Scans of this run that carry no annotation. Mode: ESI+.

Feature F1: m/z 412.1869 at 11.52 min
strong (>30%): 371.163 372.166
medium (5-30%): 116.053 172.116
weak (<5%): 107.967 173.119

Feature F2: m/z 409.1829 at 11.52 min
strong (>30%): 116.053 172.116
medium (5-30%): 173.119 204.088
weak (<5%): 89.042 117.057

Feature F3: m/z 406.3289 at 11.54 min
strong (>30%): 360.324 406.330
medium (5-30%): 135.003 361.327
weak (<5%): 199.169

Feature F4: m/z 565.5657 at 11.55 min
strong (>30%): 226.952 281.295 282.278 310.309
medium (5-30%): 90.977 158.964 283.282 299.305 300.308 309.326 311.313 327.337 328.340 565.567

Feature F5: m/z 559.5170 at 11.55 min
strong (>30%): 559.516
weak (<5%): 90.977

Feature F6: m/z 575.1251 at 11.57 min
strong (>30%): 371.163
medium (5-30%): 372.166 439.151 440.155

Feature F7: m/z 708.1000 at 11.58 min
strong (>30%): 91.057 299.061 439.202 495.267
medium (5-30%): 90.977 190.094 225.043 268.859 355.071 387.259 412.952 417.385 431.749 449.279 551.324 607.388 663.454 664.454

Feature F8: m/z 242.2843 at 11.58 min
strong (>30%): 242.284
medium (5-30%): 85.101 90.977 107.967
weak (<5%): 86.105 106.951 175.034

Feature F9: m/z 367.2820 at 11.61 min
strong (>30%): 90.977 367.282
medium (5-30%): 158.964 162.998
weak (<5%): 344.976 350.287

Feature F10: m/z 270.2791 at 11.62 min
strong (>30%): 270.279
medium (5-30%): 85.101 135.003
weak (<5%): 124.087 135.116 148.087 225.110

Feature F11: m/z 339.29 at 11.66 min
strong (>30%): 339.288
weak (<5%): 78.055 81.070 95.085 97.101 118.090 123.117 135.003 157.944 162.997 184.889 308.238

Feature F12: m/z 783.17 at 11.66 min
strong (>30%): 87.044 783.171
medium (5-30%): 90.977 158.965 226.952
weak (<5%): 110.998 360.965

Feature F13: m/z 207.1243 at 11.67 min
strong (>30%): 148.087 165.114 166.098 207.124
medium (5-30%): 80.948 83.061 124.087 125.071 149.071 150.066 166.119 167.080 190.097
weak (<5%): 84.045

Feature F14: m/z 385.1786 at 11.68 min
strong (>30%): 385.178
medium (5-30%): 107.967
weak (<5%): 81.070 83.908 86.049 90.977 95.085 125.056 144.043 181.949 324.324

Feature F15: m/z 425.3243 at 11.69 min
strong (>30%): 385.179 425.324
medium (5-30%): 90.977 357.148

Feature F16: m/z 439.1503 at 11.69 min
strong (>30%): 87.044 371.163
medium (5-30%): 82.945 90.977 357.147 372.166 399.200 399.272

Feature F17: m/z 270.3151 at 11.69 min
strong (>30%): 270.315
medium (5-30%): 135.003
weak (<5%): 85.101 90.976 124.087 148.087 189.113 225.110

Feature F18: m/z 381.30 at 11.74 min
strong (>30%): 381.296
medium (5-30%): 87.044
weak (<5%): 90.977 91.980 107.966 129.047 145.043 158.964 160.968 350.285

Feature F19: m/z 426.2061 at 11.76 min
strong (>30%): 385.179 386.182
medium (5-30%): 219.175

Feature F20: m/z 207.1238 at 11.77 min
strong (>30%): 148.087 165.114 166.098 207.125
medium (5-30%): 83.061 84.044 124.087 125.071 149.071 150.066 166.118 167.080 190.098
weak (<5%): 80.948

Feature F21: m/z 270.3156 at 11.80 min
strong (>30%): 270.315
medium (5-30%): 135.003
weak (<5%): 90.977 148.086 225.111

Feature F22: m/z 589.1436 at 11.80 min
strong (>30%): 385.179
medium (5-30%): 152.071 386.182 453.166 454.170
weak (<5%): 90.977

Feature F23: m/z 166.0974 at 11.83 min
strong (>30%): 124.087 166.098
medium (5-30%): 84.045 125.071 125.082 125.091

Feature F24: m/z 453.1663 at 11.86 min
strong (>30%): 385.179 413.266
medium (5-30%): 301.140 371.164 386.182

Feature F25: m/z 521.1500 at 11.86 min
strong (>30%): 385.179 386.182
medium (5-30%): 453.167
weak (<5%): 87.044 90.977

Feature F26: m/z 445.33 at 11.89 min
strong (>30%): 213.146 445.328
medium (5-30%): 214.150

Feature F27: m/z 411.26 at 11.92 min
strong (>30%): 371.163 375.287 376.290
medium (5-30%): 107.967 183.099 343.132

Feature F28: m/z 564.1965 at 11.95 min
strong (>30%): 282.279 309.326 310.310
medium (5-30%): 91.057 167.056 209.117 281.295 283.031 299.061 299.305 327.091 327.336

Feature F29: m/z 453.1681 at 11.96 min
strong (>30%): 385.179 386.182
medium (5-30%): 80.948 371.164 372.169 413.209
weak (<5%): 90.977 413.267

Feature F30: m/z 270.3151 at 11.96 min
strong (>30%): 270.315
medium (5-30%): 135.003
weak (<5%): 124.087 148.086 225.109

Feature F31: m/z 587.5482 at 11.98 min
strong (>30%): 587.549
medium (5-30%): 385.179
weak (<5%): 87.044 216.923 226.952 313.237 453.164 565.385

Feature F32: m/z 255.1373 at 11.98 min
strong (>30%): 255.138
weak (<5%): 80.948 89.060 129.988 214.254 239.149 240.115

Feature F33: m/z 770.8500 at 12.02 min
strong (>30%): 90.977 158.964 226.952
medium (5-30%): 362.927 430.914

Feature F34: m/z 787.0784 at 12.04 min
strong (>30%): 90.977 158.964 226.952
medium (5-30%): 87.044 107.967 243.941 362.927 379.916 447.903 787.086
weak (<5%): 311.930

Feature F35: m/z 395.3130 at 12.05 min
strong (>30%): 90.977 107.967 158.964 395.308
medium (5-30%): 86.873 91.925 123.941 137.033 172.116 226.953 240.863 282.781

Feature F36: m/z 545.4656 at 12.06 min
strong (>30%): 545.466
medium (5-30%): 513.440
weak (<5%): 90.977 294.752 345.819 372.024 460.743 463.188 489.318 490.316 514.442

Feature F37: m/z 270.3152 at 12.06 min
strong (>30%): 270.315
medium (5-30%): 135.003
weak (<5%): 85.101 148.087

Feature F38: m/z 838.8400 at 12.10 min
strong (>30%): 158.964 226.952
medium (5-30%): 87.044 90.977 362.927 430.914

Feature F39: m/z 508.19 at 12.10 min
strong (>30%): 237.079
medium (5-30%): 90.977 129.987 238.080 372.165 381.329
weak (<5%): 223.063

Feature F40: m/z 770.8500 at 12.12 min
strong (>30%): 90.977 158.964 226.952
medium (5-30%): 362.927 430.914

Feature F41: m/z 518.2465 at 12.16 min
strong (>30%): 376.319 377.322 390.335
medium (5-30%): 336.326 368.353 391.338

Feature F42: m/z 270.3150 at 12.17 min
strong (>30%): 270.315
medium (5-30%): 135.003
weak (<5%): 184.888 225.110

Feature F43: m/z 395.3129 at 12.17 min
strong (>30%): 395.312
medium (5-30%): 90.977 107.967 158.964
weak (<5%): 116.053 123.941 126.846 137.895 142.047

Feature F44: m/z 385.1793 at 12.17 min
strong (>30%): 107.967 385.179
medium (5-30%): 147.014 181.949 233.026 299.082
weak (<5%): 105.004 164.096

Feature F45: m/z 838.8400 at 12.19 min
strong (>30%): 158.964 226.952
medium (5-30%): 87.044 90.977 362.926 430.914

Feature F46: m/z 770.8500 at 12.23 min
strong (>30%): 90.977 158.964 226.952
medium (5-30%): 362.927 430.914
weak (<5%): 294.937

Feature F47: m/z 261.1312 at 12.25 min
strong (>30%): 261.131
medium (5-30%): 107.967 221.163
weak (<5%): 90.977 229.114

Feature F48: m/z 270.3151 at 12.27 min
strong (>30%): 270.315
medium (5-30%): 135.003
weak (<5%): 85.101 225.109

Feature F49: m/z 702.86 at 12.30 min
strong (>30%): 90.977 158.964 226.952
medium (5-30%): 294.938 362.927 430.914

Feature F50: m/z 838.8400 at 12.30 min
strong (>30%): 158.964 226.952
medium (5-30%): 87.044 90.977 294.938 362.926 430.914

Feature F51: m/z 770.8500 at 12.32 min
strong (>30%): 90.977 158.964 226.952
medium (5-30%): 362.927 430.914
weak (<5%): 227.955 294.939

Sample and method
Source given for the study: environmental samples
Mass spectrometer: Q Exactive
Preparation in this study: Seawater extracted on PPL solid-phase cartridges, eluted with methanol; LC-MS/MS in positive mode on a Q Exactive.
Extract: PPL solid-phase extraction
Method: positive mode
Material: seawater dissolved organic matter
Title: Marine DOM Hawaii K-Bay Survey
Keywords: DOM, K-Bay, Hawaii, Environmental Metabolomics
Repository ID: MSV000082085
